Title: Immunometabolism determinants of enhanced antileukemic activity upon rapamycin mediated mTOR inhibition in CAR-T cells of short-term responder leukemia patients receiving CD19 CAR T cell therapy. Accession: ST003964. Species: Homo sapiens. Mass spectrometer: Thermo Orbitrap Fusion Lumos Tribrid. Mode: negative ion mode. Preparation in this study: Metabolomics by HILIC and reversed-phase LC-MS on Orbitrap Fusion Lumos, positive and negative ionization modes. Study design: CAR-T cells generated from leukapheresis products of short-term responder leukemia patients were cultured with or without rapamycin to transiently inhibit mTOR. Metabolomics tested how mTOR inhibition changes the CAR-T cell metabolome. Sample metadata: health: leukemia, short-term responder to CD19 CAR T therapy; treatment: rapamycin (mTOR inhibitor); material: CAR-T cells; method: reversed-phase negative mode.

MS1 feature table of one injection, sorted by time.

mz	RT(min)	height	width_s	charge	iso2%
267.1236	11.27	9.1e4	8	-	-
219.0084	11.28	1.1e5	63	-	-
195.1027	11.28	8.3e4	10	-	-
221.0819	11.28	8.2e4	5	-	-
327.1449	11.29	8.7e4	84	-	-
259.1186	11.30	2.5e5	17	-	-
257.1030	11.32	1.6e5	29	-	-
118.9268	11.32	7.7e4	13	-	-
180.9920	11.33	1.0e5	10	-	-
183.1026	11.34	1.2e5	7	-	-
138.0197	11.35	3.0e5	20	-	-
189.0952	11.35	2.0e5	38	-	-
275.1499	11.35	1.2e5	8	-	-
375.1660	11.35	1.2e5	29	-	-
139.1128	11.35	1.1e5	5	-	-
249.0749	11.35	9.5e4	5	-	-
146.9612	11.36	1.0e5	182	-	-
223.0284	11.37	3.3e5	4	-	-
315.1450	11.37	1.2e5	102	-	-
241.0390	11.37	8.1e4	3	-	-
243.1238	11.39	4.8e5	6	1	-
164.9273	11.39	8.0e4	159	-	-
151.0764	11.40	2.1e5	5	-	-
191.0136	11.40	1.9e5	86	-	-
143.0714	11.40	1.5e5	108	-	-
205.0292	11.40	1.3e5	81	-	-
245.1394	11.42	2.7e5	5	-	-
465.2340	11.42	8.8e4	62	-	-
240.1605	11.43	3.8e5	5	1	-
215.1288	11.46	1.7e5	26	-	-
375.0295	11.46	8.1e4	7	-	-
353.0488	11.46	6.5e5	5	1	6
145.0870	11.46	2.2e5	7	-	-
118.9268	11.46	7.6e4	7	-	-
258.1710	11.48	1.7e5	6	-	-
220.1042	11.48	1.6e5	4	-	-
193.0870	11.48	1.4e5	5	-	-
162.9989	11.49	2.5e5	64	-	-
245.1214	11.49	9.6e4	38	-	-
179.0714	11.49	7.5e4	7	-	-
301.2022	11.51	2.5e5	13	-	-
217.0423	11.51	1.5e5	5	-	-
137.0244	11.51	1.7e5	16	-	-
329.1607	11.51	1.3e5	126	-	-
269.1393	11.51	1.3e5	24	-	-
186.9824	11.54	1.3e5	56	-	-
273.1342	11.55	2.1e5	114	-	-
299.1500	11.55	1.5e5	122	-	-
212.9792	11.55	1.0e5	62	-	-
213.1132	11.56	2.3e5	7	-	-
182.9849	11.56	7.7e4	5	-	-
185.0819	11.57	2.0e5	39	-	-
355.0647	11.57	9.4e4	5	-	-
147.0063	11.58	1.4e5	76	-	-
211.1339	11.58	8.4e4	25	-	-
345.2283	11.58	7.9e4	6	-	-
295.1188	11.58	7.7e4	9	-	-
155.0714	11.59	2.1e5	9	-	-
281.1395	11.61	9.1e4	7	-	-
211.0000	11.62	6.3e5	36	-	-
206.9885	11.62	5.0e5	42	-	-
223.0284	11.62	3.9e5	5	-	-
168.9894	11.62	3.4e5	59	-	-
139.1129	11.62	1.1e5	4	-	-
241.0390	11.62	8.3e4	3	-	-
223.0953	11.63	4.6e5	5	-	-
171.1027	11.63	2.7e5	8	-	-
183.1027	11.63	9.2e4	8	-	-
379.1573	11.63	9.1e4	4	-	-
196.9844	11.64	2.1e5	43	-	-
379.1973	11.64	8.0e4	41	-	-
191.1078	11.67	2.6e5	5	-	-
253.1080	11.67	1.0e5	7	-	-
273.0970	11.69	9.1e4	5	-	-
229.1445	11.70	2.1e5	47	-	-
199.0000	11.70	1.7e5	36	-	-
341.1968	11.71	1.7e5	97	-	-
193.0094	11.72	2.8e5	34	-	-
187.0188	11.72	1.6e5	48	-	-
159.1027	11.72	1.5e5	7	-	-
310.9311	11.72	7.7e4	162	-	-
271.0208	11.73	2.9e5	82	-	-
350.0127	11.73	2.5e5	5	-	-
345.1554	11.73	1.5e5	72	-	-
289.1656	11.73	1.2e5	4	-	-
339.9837	11.73	1.1e5	4	-	-
399.9950	11.73	8.1e4	3	-	-
329.9551	11.73	7.8e4	3	-	-
322.0182	11.73	7.6e4	3	-	-
313.1657	11.74	1.9e5	138	-	-
253.0304	11.74	8.3e4	57	-	-
118.9268	11.75	9.8e4	14	-	-
257.0044	11.77	4.4e5	146	-	-
375.2023	11.77	1.0e5	71	-	-
135.0063	11.78	1.4e5	47	-	-
257.1394	11.79	5.2e5	5	1	-
236.0962	11.79	2.3e5	15	-	-
256.1554	11.79	8.9e4	6	-	-
367.1750	11.79	7.9e4	26	-	-
259.1549	11.81	2.8e5	7	-	-
118.9267	11.81	9.4e4	3	-	-
203.1108	11.82	2.3e5	43	-	-
279.1235	11.82	2.3e5	5	-	-
296.1480	11.82	1.7e5	4	-	-
245.1757	11.82	8.5e4	5	-	-
254.1761	11.83	4.6e5	5	1	-
299.0263	11.83	7.6e4	2	-	-
295.1187	11.84	1.0e5	5	-	-
221.0819	11.84	7.9e4	6	-	-
239.0925	11.85	2.2e5	9	-	-
223.0199	11.85	3.6e5	85	-	-
173.0031	11.85	2.4e5	66	-	-
213.0157	11.85	1.2e5	62	-	-
316.9480	11.85	1.2e5	180	-	-
343.1762	11.85	8.2e4	44	-	-
415.2339	11.85	7.9e4	26	-	-
221.0040	11.86	3.1e5	113	-	-
403.1975	11.86	1.6e5	71	-	-
313.0313	11.86	1.5e5	112	-	-
272.1866	11.86	1.0e5	5	-	-
183.0072	11.87	9.0e4	45	-	-
371.1709	11.87	8.4e4	61	-	-
247.1371	11.88	1.8e5	46	-	-
347.1710	11.88	7.5e4	10	-	-
341.1605	11.89	1.8e5	8	-	-
159.0073	11.89	1.3e5	110	-	-
163.0015	11.90	8.2e4	15	-	-
444.9947	11.90	7.9e4	7	-	-
203.0135	11.91	1.4e5	75	-	-
259.1369	11.91	9.6e4	28	-	-
283.1184	11.91	8.3e4	40	-	-
311.1500	11.92	2.0e5	9	-	-
285.0365	11.92	1.1e5	51	-	-
295.1551	11.93	3.4e5	5	-	-
261.1526	11.93	2.3e5	45	-	-
387.2024	11.93	1.1e5	76	-	-
265.1079	11.93	8.6e4	3	-	-
429.2130	11.93	8.1e4	36	-	-
223.1340	11.93	7.8e4	4	-	-
363.1427	11.93	7.7e4	3	-	-
238.0847	11.94	1.8e5	4	-	-
283.1549	11.95	1.6e5	56	-	-
285.0768	11.95	1.2e5	3	-	-
223.0973	11.95	7.7e4	13	-	-
265.0303	11.96	1.1e5	64	-	-
309.1713	11.96	9.2e4	3	-	-
200.9980	11.97	2.5e5	89	-	-
129.9364	11.97	1.4e5	163	-	-
359.1711	11.97	8.8e4	75	-	-
141.0921	11.97	8.8e4	3	-	-
329.0257	11.97	8.5e4	50	-	-
163.8975	11.97	8.3e4	107	-	-
195.1026	11.97	7.8e4	3	-	-
211.0975	11.98	2.9e5	7	-	-
167.0714	11.98	1.3e5	6	-	-
408.9937	11.98	7.8e4	9	-	-
243.0062	11.99	3.1e5	117	-	-
235.0198	12.00	1.9e5	67	-	-
167.0126	12.00	9.1e4	49	-	-
393.0387	12.00	8.2e4	5	-	-
231.0065	12.01	5.3e5	18	-	-
299.0926	12.01	2.1e5	4	-	-
272.9802	12.01	1.3e5	48	-	-
219.0449	12.01	8.4e4	14	-	-
208.9843	12.02	5.1e5	18	-	-
355.1761	12.02	9.9e4	61	-	-
501.0001	12.02	8.3e4	5	-	-
237.0356	12.03	1.9e5	41	-	-
173.1183	12.03	9.0e4	5	-	-
216.9928	12.04	2.0e5	44	-	-
246.9833	12.04	8.1e4	42	-	-
237.1109	12.05	4.1e5	5	-	-
167.1078	12.05	1.0e5	7	-	-
197.1184	12.05	1.0e5	4	-	-
477.0389	12.05	7.5e4	6	-	-
270.1709	12.06	1.6e5	4	-	-
369.1912	12.06	9.4e4	13	-	-
299.0329	12.06	7.8e4	6	-	-
151.0013	12.08	1.0e5	39	-	-
339.1448	12.08	8.0e4	6	-	-
362.9910	12.08	7.5e4	10	-	-
176.9979	12.09	5.9e5	20	-	-
253.1080	12.09	1.2e5	6	-	-
245.0231	12.09	1.1e5	55	-	-
545.0259	12.09	9.7e4	8	-	-
477.0009	12.09	8.9e4	36	-	-
255.0261	12.10	4.5e5	70	-	-
303.1815	12.10	9.6e4	2	-	-
445.2444	12.10	7.8e4	4	-	-
459.2238	12.10	7.6e4	2	-	-
361.0323	12.10	7.5e4	49	-	-
159.1027	12.12	3.2e5	5	-	-
322.1298	12.12	3.2e5	4	-	-
430.9970	12.12	8.8e4	20	-	-
417.2132	12.13	1.9e5	11	-	-
318.9833	12.13	1.1e5	16	-	-
355.2603	12.13	9.4e4	2	-	-
323.1502	12.14	1.7e5	8	-	-
345.2284	12.14	1.4e5	14	-	-
531.0295	12.14	8.0e4	10	-	-
287.1499	12.14	7.5e4	5	-	-
297.1708	12.15	4.3e5	24	1	-
217.1265	12.15	2.4e5	40	-	-
257.1758	12.15	2.4e5	12	-	-
152.0353	12.15	9.3e4	5	-	-
247.0197	12.16	2.0e5	73	-	-
447.1873	12.16	1.1e5	2	-	-
343.1761	12.16	8.7e4	11	-	-
185.1183	12.17	1.8e5	8	-	-
224.9793	12.17	1.7e5	12	-	-
132.9909	12.17	1.6e5	118	-	-
477.2339	12.17	9.3e4	43	-	-
421.0328	12.17	7.9e4	13	-	-
244.9854	12.18	6.0e5	51	-	-
151.0401	12.18	3.9e5	5	-	-
271.1550	12.18	3.2e5	6	-	-
164.9969	12.18	3.2e5	72	-	-
273.1706	12.18	2.4e5	5	-	-
223.0974	12.18	1.9e5	6	-	-
321.1345	12.18	1.6e5	5	-	-
449.2394	12.18	1.1e5	61	-	-
477.0385	12.18	8.2e4	4	-	-
444.9948	12.18	8.2e4	13	-	-
171.1027	12.18	7.9e4	4	-	-
225.0158	12.20	1.8e5	34	-	-
264.1580	12.20	1.6e5	4	-	-
331.1764	12.20	1.2e5	100	-	-
429.2132	12.20	8.3e4	17	-	-
306.9831	12.20	8.1e4	5	-	-
529.0134	12.20	7.6e4	6	-	-
250.9948	12.21	6.2e5	80	-	-
310.1637	12.21	4.8e5	4	-	-
239.1290	12.21	1.2e5	12	-	-
269.0818	12.22	2.5e5	5	-	-
329.2334	12.22	1.7e5	23	-	-
345.0375	12.22	1.6e5	80	-	-
293.1391	12.22	1.0e5	6	-	-
325.1658	12.22	9.4e4	4	-	-
565.0321	12.22	7.9e4	8	-	-
339.1449	12.24	9.6e4	7	-	-
199.0188	12.24	8.1e4	9	-	-
210.9825	12.25	1.4e5	47	-	-
421.0322	12.25	1.1e5	13	-	-
340.9865	12.25	1.0e5	25	-	-
205.0093	12.26	5.7e5	57	-	-
541.0136	12.26	9.3e4	10	-	-
375.2022	12.26	8.3e4	4	-	-
225.1497	12.27	3.6e5	5	-	-
277.0299	12.27	1.2e5	40	-	-
261.0572	12.27	5.8e5	4	-	-
209.0818	12.27	4.6e5	4	-	-
303.0269	12.27	3.5e5	84	-	-
193.0999	12.27	1.8e5	4	-	-
195.0072	12.27	1.7e5	31	-	-
357.1918	12.27	1.4e5	86	-	-
303.2178	12.27	1.4e5	5	-	-
359.1711	12.27	8.0e4	11	-	-
339.1812	12.28	1.2e5	48	-	-
545.0255	12.28	1.2e5	21	-	-
389.1816	12.28	1.1e5	80	-	-
327.1811	12.28	9.2e4	37	-	-
445.2444	12.28	8.3e4	3	-	-
209.0037	12.29	5.3e5	65	-	-
241.1446	12.29	2.7e5	21	-	-
463.2186	12.29	1.3e5	11	-	-
521.2597	12.29	1.3e5	32	-	-
431.2288	12.30	3.5e5	13	-	-
227.1289	12.30	2.8e5	7	-	-
173.1183	12.30	2.7e5	4	-	-
190.9936	12.31	3.3e5	104	-	-
145.0082	12.31	2.0e5	7	-	-
211.0975	12.31	1.4e5	7	-	-
137.0020	12.31	9.8e4	59	-	-
364.9870	12.33	9.8e4	7	-	-
300.1899	12.33	9.3e4	5	-	-
420.9943	12.33	8.9e4	7	-	-
289.0108	12.34	5.9e5	121	-	-
283.0200	12.34	3.3e5	120	-	-
116.9957	12.34	3.1e5	70	-	-
447.2236	12.34	1.7e5	45	-	-
519.0282	12.34	9.8e4	18	-	-
196.9844	12.34	9.8e4	7	-	-
181.0871	12.35	1.4e5	4	-	-
533.0260	12.35	1.1e5	20	-	-
477.0196	12.35	9.2e4	18	-	-
269.0417	12.36	1.7e5	44	-	-
301.1658	12.36	1.1e5	54	-	-
499.0230	12.36	1.0e5	17	-	-
453.0387	12.36	8.3e4	4	-	-
294.9829	12.37	2.1e5	9	-	-
373.1866	12.37	2.0e5	22	-	-
549.0197	12.37	1.3e5	46	-	-
419.1925	12.37	1.2e5	60	-	-
517.0132	12.37	9.7e4	42	-	-
185.0031	12.38	3.2e5	67	-	-
231.1422	12.38	1.8e5	44	-	-
179.0714	12.38	1.1e5	4	-	-
301.0114	12.39	6.6e5	80	-	-
168.9897	12.39	1.7e5	8	-	-
269.1393	12.39	1.2e5	7	-	-
461.2393	12.39	1.0e5	53	-	-
565.0322	12.39	9.6e4	6	-	-
541.0135	12.39	9.5e4	4	-	-
495.0097	12.39	8.8e4	5	-	-
173.9262	12.40	1.8e5	165	-	-
283.1102	12.40	1.3e5	9	-	-
449.2393	12.40	9.3e4	9	-	-
248.9982	12.41	5.0e5	26	-	-
297.0367	12.41	1.4e5	52	-	-
567.0100	12.41	1.0e5	12	-	-
551.0162	12.41	1.0e5	4	-	-
415.0414	12.41	9.7e4	22	-	-
174.9988	12.42	5.0e5	7	-	-
127.0011	12.42	1.1e5	51	-	-
277.9948	12.42	9.2e4	5	-	-
349.0494	12.42	9.0e4	3	-	-
266.9895	12.43	4.0e5	56	-	-
253.0104	12.43	3.7e5	83	-	-
251.1266	12.43	2.7e5	4	-	-
166.0510	12.43	1.7e5	14	-	-
377.0438	12.43	1.6e5	63	-	-
563.0158	12.43	1.2e5	12	-	-
509.2597	12.43	9.8e4	9	-	-
254.1761	12.44	4.1e5	5	-	-
477.2340	12.44	1.0e5	9	-	-
317.1971	12.44	1.0e5	3	-	-
419.0344	12.44	9.7e4	6	-	-
415.2338	12.45	1.6e5	20	-	-
215.0135	12.45	1.4e5	97	-	-
245.1030	12.45	1.0e5	9	-	-
515.0354	12.45	1.0e5	6	-	-
287.0323	12.46	5.0e5	44	-	-
233.0042	12.46	3.1e5	113	-	-
208.0614	12.46	2.7e5	4	-	-
179.0126	12.46	1.9e5	57	-	-
557.0065	12.46	1.4e5	9	-	-
161.0026	12.46	1.0e5	7	-	-
555.0087	12.46	1.0e5	4	-	-
402.9843	12.46	9.8e4	3	-	-
211.0975	12.47	2.1e5	8	-	-
142.9926	12.47	2.1e5	127	-	-
309.1716	12.47	1.2e5	11	-	-
393.1531	12.48	1.8e5	3	-	-
274.9760	12.48	1.7e5	4	-	-
539.0166	12.48	1.4e5	32	-	-
311.0327	12.48	1.0e5	11	-	-
255.0063	12.49	6.2e5	45	-	-
217.0093	12.49	2.4e5	67	-	-
234.9835	12.49	1.8e5	47	-	-
269.0818	12.49	1.3e5	2	-	-
407.1923	12.49	9.9e4	8	-	-
137.0020	12.49	9.7e4	8	-	-
198.9824	12.50	2.8e5	19	-	-
237.1132	12.50	1.5e5	3	-	-
581.0261	12.50	1.4e5	17	-	-
543.0292	12.50	1.1e5	4	-	-
301.1658	12.50	1.0e5	3	-	-
162.9825	12.50	9.7e4	6	-	-
447.0480	12.50	8.6e4	6	-	-
327.2177	12.51	5.1e5	29	1	-
490.9964	12.51	1.0e5	8	-	-
279.1265	12.51	1.1e5	7	-	-
603.0295	12.51	1.0e5	3	-	-
327.1811	12.51	9.2e4	8	-	-
265.0103	12.52	5.7e5	68	-	-
271.1913	12.52	3.0e5	14	-	-
257.0226	12.52	1.3e5	49	-	-
165.0557	12.52	1.1e5	3	-	-
411.0464	12.52	9.6e4	5	-	-
194.9882	12.53	4.4e5	17	-	-
315.0273	12.53	4.0e5	65	-	-
285.1706	12.53	2.3e5	9	-	-
571.0225	12.53	1.3e5	26	-	-
287.1863	12.53	1.2e5	3	-	-
405.0388	12.53	1.1e5	36	-	-
505.2652	12.54	1.6e5	44	-	-
343.2125	12.54	1.4e5	49	-	-
283.0573	12.54	1.2e5	3	-	-
553.0327	12.54	1.1e5	19	-	-
267.0259	12.55	2.1e5	61	-	-
613.0327	12.55	1.3e5	9	-	-
503.0357	12.55	1.2e5	5	-	-
359.1710	12.56	2.4e5	5	-	-
248.9605	12.56	1.7e5	220	-	-
317.0429	12.56	1.7e5	42	-	-
224.9793	12.57	1.5e5	7	-	-
251.0313	12.57	1.4e5	35	-	-
493.2651	12.57	1.3e5	22	-	-
373.0321	12.57	1.2e5	43	-	-
475.0417	12.57	1.2e5	9	-	-
316.9479	12.57	1.1e5	7	-	-
311.0133	12.58	6.5e5	72	-	-
269.1392	12.58	3.7e5	8	-	-
256.1918	12.58	3.5e5	4	-	-
487.0418	12.58	1.2e5	5	-	-
631.0232	12.58	1.0e5	3	-	-
271.0008	12.59	6.5e5	67	-	-
197.0031	12.59	6.3e5	39	-	-
287.2227	12.59	4.4e5	9	-	-
212.9973	12.59	4.1e5	81	-	-
